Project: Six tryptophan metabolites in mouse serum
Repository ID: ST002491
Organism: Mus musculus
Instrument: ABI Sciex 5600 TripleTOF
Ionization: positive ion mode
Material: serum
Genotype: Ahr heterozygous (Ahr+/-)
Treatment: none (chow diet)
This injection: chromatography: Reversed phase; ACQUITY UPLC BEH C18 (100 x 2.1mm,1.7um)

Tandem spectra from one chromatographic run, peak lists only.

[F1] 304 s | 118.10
minor (<5%) | 91.0581	72.0790	55.0550
intermediate (5-20%) | 71.9280	89.9377	55.9338	59.9298
dominant (>20%) | 58.0647	72.9356	59.0725

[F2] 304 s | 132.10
minor (<5%) | 55.9337	89.9402	72.9267	105.0278	55.9366	86.0964	65.0275
intermediate (5-20%) | 50.0141	105.0347	73.9380	72.9352	90.9400	90.9123	62.9283	71.9325	113.9579
dominant (>20%) | 77.0379	51.0221	90.9018	104.0485

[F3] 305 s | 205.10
minor (<5%) | 79.0522
intermediate (5-20%) | 127.0501	130.9305	188.0834	147.0535	131.9622
dominant (>20%) | 118.0641	186.9750	149.0208	146.0584	117.0630	188.0677	115.0557	132.0797

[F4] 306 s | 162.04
intermediate (5-20%) | 70.0669	120.0856	146.0905	116.0785	144.0698	60.0803	82.0163
dominant (>20%) | 73.0271	116.0672

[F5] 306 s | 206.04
dominant (>20%) | 73.0246	73.0306

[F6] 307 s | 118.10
intermediate (5-20%) | 89.9391	71.9293	55.9330
dominant (>20%) | 58.0649	72.9360	59.0728

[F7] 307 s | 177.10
intermediate (5-20%) | 72.9334	95.0501	91.0537	91.0606	77.0347	65.0378	130.9079	131.0840	93.0371	79.0567	73.9400	71.9305
dominant (>20%) | 159.0811	149.0199	94.9008	115.0549	55.9341	124.9784	96.9584	129.0681	93.0698	135.9265

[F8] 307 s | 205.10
intermediate (5-20%) | 55.9327
dominant (>20%) | 188.0692	149.0225	118.0641	130.9243	146.0624	115.0515	132.0425	186.9675	186.9816	132.0952

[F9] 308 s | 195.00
intermediate (5-20%) | 149.0734	97.1005
dominant (>20%) | 131.0811	77.0378	177.0893	121.0753	163.0676	114.9657	58.0640	91.0518

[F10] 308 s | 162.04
minor (<5%) | 98.9622
intermediate (5-20%) | 70.0632	144.0722	82.0109	126.9673
dominant (>20%) | 73.0283	116.0699

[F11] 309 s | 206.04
dominant (>20%) | 160.0867	132.0797	187.9729

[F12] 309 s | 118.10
minor (<5%) | 100.0786
intermediate (5-20%) | 59.0722	71.9292	76.9349
dominant (>20%) | 58.0647	72.9368	89.9397	55.9331

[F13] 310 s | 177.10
intermediate (5-20%) | 78.0445	72.9379	118.0869	117.0362
dominant (>20%) | 149.0208	135.9276	131.0855	117.9331	55.9343	94.8956

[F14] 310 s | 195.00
intermediate (5-20%) | 136.0445	135.0421	177.0529
dominant (>20%) | 149.0766	163.0723	177.0876	73.9387	108.0517

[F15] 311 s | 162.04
minor (<5%) | 82.0131	70.0687
intermediate (5-20%) | 98.9634	70.0632	144.0712
dominant (>20%) | 73.0272	116.0691

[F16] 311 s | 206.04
intermediate (5-20%) | 91.0525
dominant (>20%) | 147.0569	160.1038	164.9054	73.0318

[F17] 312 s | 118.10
minor (<5%) | 91.0572	76.9399	89.9433
intermediate (5-20%) | 55.9345	89.9386
dominant (>20%) | 58.0649	72.9368	59.0734	71.9281

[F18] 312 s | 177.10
minor (<5%) | 63.0261	56.9409
intermediate (5-20%) | 158.9615	65.0368	71.9298	135.9294	134.0369	96.9565	94.9007	88.0173	89.0417	131.0428
dominant (>20%) | 149.0224	55.9340	96.9662	117.0333	72.9355	145.0275

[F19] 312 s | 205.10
intermediate (5-20%) | 131.0597	57.0693	132.0449	130.9345
dominant (>20%) | 146.0598	186.9714	143.0711	130.9213	118.0670	149.0234	117.0577

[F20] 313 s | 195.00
dominant (>20%) | 163.0734	149.0720	177.0916	135.0865	132.0830	108.0554	72.9359

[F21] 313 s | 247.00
intermediate (5-20%) | 205.9948	130.0284
dominant (>20%) | 202.8725	123.0838	169.0863	202.0922	141.0857

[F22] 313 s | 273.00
minor (<5%) | 209.0265	164.8665
intermediate (5-20%) | 191.0100	165.0015	138.9811	164.9897	134.9868	219.0154	195.0116
dominant (>20%) | 255.0291	237.0195	120.9689	235.0025	193.0294	161.0034

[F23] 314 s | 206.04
dominant (>20%) | 73.0290	160.0964	119.0809	88.0774

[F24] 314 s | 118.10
minor (<5%) | 76.9326	59.9311	56.0511	90.9463	57.9349
intermediate (5-20%) | 55.9342	89.9397	71.9303
dominant (>20%) | 58.0648	72.9364	59.0732

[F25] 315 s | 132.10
minor (<5%) | 91.0378	50.0187
intermediate (5-20%) | 89.9361	86.0952	113.9578	55.9329	105.0282	62.9289	50.0127	71.9272
dominant (>20%) | 90.9023	77.0391	72.9364	90.9387	51.0226	104.0473	73.9376

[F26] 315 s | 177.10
intermediate (5-20%) | 77.0391	117.9391	59.0484	94.9003	159.0866	65.0390	89.0282	144.0530	135.9238	116.9250	91.0553
dominant (>20%) | 149.0243	89.9359	72.9376	121.0284	55.9351

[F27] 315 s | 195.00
intermediate (5-20%) | 121.0715	77.0348
dominant (>20%) | 163.0746	149.0732	92.0460	91.0547	78.0435	79.0549	136.0464

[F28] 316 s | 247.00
dominant (>20%) | 229.0184	228.8849	143.0028

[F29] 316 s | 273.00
dominant (>20%) | 237.0168	255.0302

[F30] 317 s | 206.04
dominant (>20%) | 160.1106	145.0856	177.0699	144.0774
